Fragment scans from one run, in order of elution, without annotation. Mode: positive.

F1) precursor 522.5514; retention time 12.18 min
175.093 [465]
198.225 [500]
216.916 [379]
226.259 [405]
274.027 [448]
325.363 [474]
330.839 [749]
385.934 [405]
388.879 [370]
417.164 [379]
465.525 [387]
478.104 [396]
503.322 [379]
519.325 [430]
519.560 [517]
520.301 [491]
520.590 [775]
520.815 [999]

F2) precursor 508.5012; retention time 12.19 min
108.082 [576]
112.051 [255]
113.058 [261]
229.025 [304]
243.131 [326]
256.265 [635]
256.298 [402]
279.124 [272]
284.293 [592]
322.287 [288]
327.355 [266]
437.235 [337]
441.292 [999]
442.309 [472]
469.330 [261]
505.451 [272]
506.313 [391]
506.523 [337]

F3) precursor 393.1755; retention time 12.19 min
108.078 [666]
112.958 [726]
158.965 [999]
172.122 [666]
226.953 [575]
251.127 [575]
251.970 [605]
256.962 [514]
265.980 [590]
267.081 [605]
391.179 [545]
391.212 [832]
391.257 [560]

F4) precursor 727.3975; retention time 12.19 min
119.084 [320]
126.019 [299]
158.964 [278]
205.160 [283]
209.083 [299]
226.952 [999]
245.075 [278]
265.964 [320]
362.947 [272]
420.920 [331]
430.911 [374]
453.882 [262]
627.248 [401]
657.359 [390]
660.793 [267]
685.435 [737]
686.437 [395]
725.617 [369]

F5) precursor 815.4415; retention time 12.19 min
135.027 [749]
150.128 [523]
151.129 [571]
158.969 [619]
226.949 [999]
242.924 [607]
252.877 [702]
283.265 [547]
294.936 [595]
300.987 [583]
337.983 [559]
430.913 [916]
461.357 [535]
471.781 [523]
548.451 [702]
657.380 [844]
813.040 [523]
813.652 [821]

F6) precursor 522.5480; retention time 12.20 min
184.897 [766]
226.961 [558]
245.957 [597]
254.283 [999]
270.288 [545]
276.123 [934]
283.322 [597]
315.196 [506]
331.843 [519]
388.842 [584]
454.217 [532]
455.282 [714]
475.389 [597]
492.581 [662]
518.553 [610]
519.385 [519]
519.573 [623]
520.740 [675]

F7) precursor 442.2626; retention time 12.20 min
170.962 [672]
226.948 [672]
231.083 [787]
265.964 [672]
275.118 [655]
286.304 [590]
315.154 [606]
360.200 [770]
371.984 [606]
375.161 [737]
399.221 [721]
406.222 [868]
425.317 [688]
439.280 [705]
439.469 [770]
439.789 [770]
440.475 [622]
440.516 [999]

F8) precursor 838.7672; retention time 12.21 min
149.127 [78]
158.966 [195]
226.951 [999]
265.961 [90]
294.940 [75]
362.930 [205]
430.909 [122]
431.926 [84]
498.905 [82]
537.913 [85]
566.888 [278]
583.441 [72]
585.445 [98]
634.873 [169]
635.872 [88]
702.862 [233]
770.852 [86]
772.491 [99]

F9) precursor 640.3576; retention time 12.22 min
158.963 [584]
159.964 [389]
232.971 [415]
283.261 [999]
294.951 [491]
301.176 [398]
347.187 [389]
355.066 [474]
554.292 [432]
567.331 [406]
569.308 [770]
570.319 [703]
597.489 [483]
609.451 [406]
637.435 [609]
638.436 [432]
638.515 [406]
638.608 [635]

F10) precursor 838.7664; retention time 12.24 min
158.966 [77]
226.950 [999]
265.960 [70]
294.939 [66]
362.925 [128]
375.211 [61]
430.916 [280]
498.906 [66]
566.889 [234]
583.431 [83]
584.444 [66]
586.470 [59]
634.870 [138]
635.908 [59]
702.861 [181]
703.876 [88]
771.479 [86]
773.515 [73]

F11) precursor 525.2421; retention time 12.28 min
166.096 [180]
184.891 [263]
206.929 [242]
209.128 [205]
254.284 [234]
272.288 [222]
282.323 [263]
390.951 [180]
452.824 [188]
456.277 [226]
457.302 [192]
464.519 [184]
469.205 [192]
492.286 [201]
493.558 [188]
497.212 [180]
522.601 [999]
523.604 [811]

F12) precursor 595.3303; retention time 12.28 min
210.116 [249]
226.951 [322]
240.082 [234]
265.961 [234]
282.312 [317]
287.168 [234]
320.882 [234]
355.075 [253]
362.923 [585]
412.771 [258]
443.878 [249]
485.795 [302]
525.285 [999]
533.346 [239]
555.449 [239]
555.578 [249]
593.367 [317]
593.481 [331]

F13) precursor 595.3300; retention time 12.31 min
97.103 [342]
153.091 [348]
158.966 [545]
184.894 [342]
207.173 [289]
226.948 [769]
248.214 [335]
252.872 [289]
271.071 [315]
294.944 [302]
296.329 [302]
311.295 [322]
347.211 [296]
362.924 [355]
430.913 [460]
525.294 [999]
526.291 [434]
548.577 [467]

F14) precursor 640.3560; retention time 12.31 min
105.069 [495]
106.064 [428]
147.004 [447]
183.137 [428]
226.954 [999]
232.994 [418]
277.173 [428]
334.387 [495]
336.928 [504]
365.981 [428]
371.165 [447]
412.146 [438]
440.961 [447]
568.314 [438]
569.319 [961]
573.380 [495]
636.951 [457]
638.580 [476]

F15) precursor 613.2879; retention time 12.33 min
108.084 [723]
175.953 [827]
195.217 [741]
204.984 [775]
227.207 [706]
254.146 [861]
283.264 [827]
293.134 [965]
306.907 [861]
356.072 [775]
413.884 [844]
464.206 [741]
478.885 [758]
481.259 [878]
566.569 [827]
611.271 [741]
611.342 [741]
611.398 [999]

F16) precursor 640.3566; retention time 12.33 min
90.978 [516]
158.965 [659]
192.143 [582]
214.113 [549]
226.953 [999]
265.971 [549]
273.113 [626]
283.263 [878]
355.154 [571]
362.930 [571]
401.923 [604]
430.908 [549]
557.226 [527]
569.312 [769]
570.400 [571]
571.321 [791]
599.800 [725]
638.553 [571]

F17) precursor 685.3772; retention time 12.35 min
158.960 [103]
176.143 [43]
226.948 [181]
265.962 [45]
281.938 [47]
303.153 [43]
309.139 [45]
339.122 [50]
362.928 [89]
371.180 [45]
401.927 [56]
496.281 [47]
572.564 [56]
573.879 [44]
614.349 [56]
615.331 [47]
683.434 [999]
683.714 [51]

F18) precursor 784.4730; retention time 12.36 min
107.073 [95]
122.097 [999]
123.100 [174]
158.964 [52]
206.105 [59]
226.952 [125]
265.961 [57]
304.044 [59]
378.980 [69]
447.921 [55]
477.910 [52]
494.563 [52]
508.956 [68]
513.938 [52]
664.453 [62]
666.419 [55]
702.876 [55]
781.561 [83]

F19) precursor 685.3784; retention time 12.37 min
108.078 [64]
135.120 [62]
158.965 [97]
226.952 [215]
233.082 [52]
417.906 [56]
430.923 [83]
442.203 [55]
463.880 [63]
496.268 [64]
553.821 [58]
577.064 [62]
664.456 [126]
666.472 [81]
669.541 [52]
681.458 [53]
683.435 [999]
683.642 [52]

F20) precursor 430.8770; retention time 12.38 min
158.966 [134]
159.967 [41]
160.965 [55]
161.157 [42]
176.968 [53]
181.969 [58]
226.953 [999]
293.021 [43]
294.937 [56]
311.299 [53]
340.227 [47]
357.220 [46]
361.225 [43]
362.925 [134]
428.344 [42]
429.160 [54]
429.277 [151]
429.322 [130]

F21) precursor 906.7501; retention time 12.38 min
158.964 [217]
197.979 [123]
226.952 [999]
241.175 [114]
245.101 [342]
265.963 [159]
325.056 [105]
362.928 [249]
363.931 [105]
430.916 [415]
494.583 [132]
566.893 [134]
634.873 [338]
634.968 [100]
702.860 [166]
770.854 [345]
903.560 [292]
904.584 [137]

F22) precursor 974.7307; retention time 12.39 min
158.966 [192]
226.952 [999]
227.962 [126]
293.011 [115]
294.939 [273]
309.137 [199]
312.229 [119]
315.106 [578]
349.000 [115]
362.926 [582]
363.931 [174]
430.915 [421]
431.925 [119]
498.905 [176]
567.230 [143]
702.860 [214]
971.536 [137]
971.584 [146]

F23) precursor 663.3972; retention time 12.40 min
226.951 [353]
265.965 [117]
327.083 [130]
362.928 [430]
383.140 [285]
384.146 [128]
430.920 [266]
431.921 [121]
439.202 [560]
440.208 [389]
495.263 [999]
496.268 [513]
524.821 [136]
551.336 [376]
607.390 [489]
608.392 [156]
609.395 [132]
661.493 [121]

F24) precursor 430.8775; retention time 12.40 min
158.963 [111]
159.974 [50]
207.034 [54]
226.951 [999]
227.955 [121]
228.952 [62]
294.934 [47]
345.162 [51]
351.155 [50]
359.211 [47]
362.701 [62]
362.923 [129]
415.252 [76]
428.230 [48]
428.320 [73]
429.247 [74]
429.276 [72]
429.313 [75]

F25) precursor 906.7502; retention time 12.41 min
158.969 [104]
226.950 [999]
240.155 [102]
241.175 [199]
245.102 [390]
245.135 [147]
247.114 [189]
362.927 [165]
430.906 [197]
439.923 [104]
458.949 [113]
494.562 [106]
498.898 [252]
634.872 [420]
702.865 [347]
770.847 [429]
903.563 [464]
904.562 [243]

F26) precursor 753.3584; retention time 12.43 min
94.066 [115]
95.083 [58]
226.097 [51]
226.949 [172]
311.922 [50]
362.929 [100]
419.276 [60]
419.757 [90]
420.258 [57]
421.418 [58]
424.774 [54]
447.904 [76]
683.428 [86]
685.432 [999]
686.441 [456]
687.445 [225]
750.145 [51]
750.424 [56]

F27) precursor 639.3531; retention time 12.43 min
122.111 [301]
178.998 [307]
189.083 [301]
218.911 [307]
226.950 [650]
228.949 [457]
255.245 [301]
265.960 [445]
265.986 [277]
283.263 [277]
285.136 [343]
311.300 [451]
378.920 [277]
430.912 [433]
569.316 [999]
636.341 [277]
636.460 [277]
637.429 [349]

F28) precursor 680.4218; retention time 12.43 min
189.944 [49]
226.952 [86]
383.130 [51]
439.202 [258]
440.202 [79]
495.263 [663]
496.264 [376]
497.274 [54]
551.329 [396]
552.324 [304]
607.382 [277]
608.394 [54]
663.453 [999]
664.456 [529]
665.451 [125]
677.444 [68]
677.478 [53]
678.474 [64]

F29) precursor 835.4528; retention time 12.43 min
67.927 [47]
158.962 [190]
171.064 [76]
173.077 [999]
174.081 [127]
176.141 [80]
177.139 [51]
226.951 [561]
265.962 [99]
362.919 [86]
417.879 [53]
430.913 [108]
566.887 [137]
585.449 [58]
634.878 [77]
685.440 [62]
702.856 [173]
771.488 [49]

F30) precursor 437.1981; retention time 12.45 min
109.085 [899]
252.871 [724]
265.972 [899]
324.892 [974]
346.148 [999]
368.223 [974]
371.161 [999]
371.231 [999]
394.103 [899]
399.327 [974]
434.201 [874]
434.226 [924]
435.215 [849]
435.292 [674]

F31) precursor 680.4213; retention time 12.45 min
226.949 [72]
318.162 [90]
327.079 [65]
383.140 [62]
439.200 [293]
440.202 [190]
495.262 [802]
496.263 [329]
497.271 [87]
551.323 [456]
552.326 [148]
553.332 [59]
607.388 [157]
608.391 [56]
613.348 [96]
663.449 [999]
664.452 [557]
665.456 [125]

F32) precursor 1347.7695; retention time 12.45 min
197.975 [72]
226.958 [77]
430.908 [95]
443.162 [67]
498.905 [129]
566.894 [98]
567.898 [82]
587.055 [63]
673.925 [63]
685.431 [999]
686.434 [667]
687.252 [65]
687.325 [75]
687.435 [273]
770.861 [80]
770.908 [66]
1244.731 [76]
1314.733 [69]

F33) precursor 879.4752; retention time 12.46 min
215.088 [42]
215.124 [44]
217.103 [999]
218.104 [116]
226.952 [125]
242.925 [42]
265.955 [32]
430.906 [52]
431.915 [32]
605.913 [30]
741.874 [50]
809.844 [39]
877.654 [38]

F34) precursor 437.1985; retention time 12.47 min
129.983 [622]
136.095 [999]
165.009 [666]
168.181 [593]
184.889 [579]
216.922 [724]
228.202 [782]
300.969 [593]
301.176 [608]
301.203 [926]
303.109 [883]
304.980 [796]
310.857 [565]
320.780 [550]
344.192 [709]
371.112 [782]
371.150 [666]
434.197 [593]

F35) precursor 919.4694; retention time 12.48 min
147.121 [89]
226.950 [332]
243.112 [71]
256.146 [119]
257.097 [999]
258.101 [220]
259.077 [370]
259.117 [83]
320.862 [135]
362.976 [93]
430.913 [99]
518.343 [82]
551.814 [90]
648.914 [71]
685.430 [102]
686.428 [98]
770.826 [92]
887.516 [87]

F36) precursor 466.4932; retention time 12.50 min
120.039 [378]
120.987 [278]
129.987 [254]
149.030 [355]
226.949 [999]
242.283 [538]
260.882 [337]
265.960 [632]
266.960 [491]
294.954 [372]
450.459 [692]
451.460 [284]
460.894 [272]
463.276 [627]
463.316 [502]
463.774 [809]
464.260 [461]
464.519 [302]

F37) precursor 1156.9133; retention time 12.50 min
176.980 [71]
226.951 [270]
316.040 [71]
362.917 [102]
376.063 [66]
389.711 [67]
430.907 [68]
494.564 [999]
495.569 [460]
496.576 [87]
498.911 [151]
542.032 [68]
566.889 [101]
651.894 [126]
685.434 [72]
702.878 [81]
1084.747 [83]
1094.390 [70]

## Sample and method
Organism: Cyanobacteria
Mass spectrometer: maXis
Preparation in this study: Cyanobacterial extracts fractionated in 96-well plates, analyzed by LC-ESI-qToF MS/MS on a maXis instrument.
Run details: method: LC-ESI-qToF MS/MS, maXis
Title: Cyanobacteria
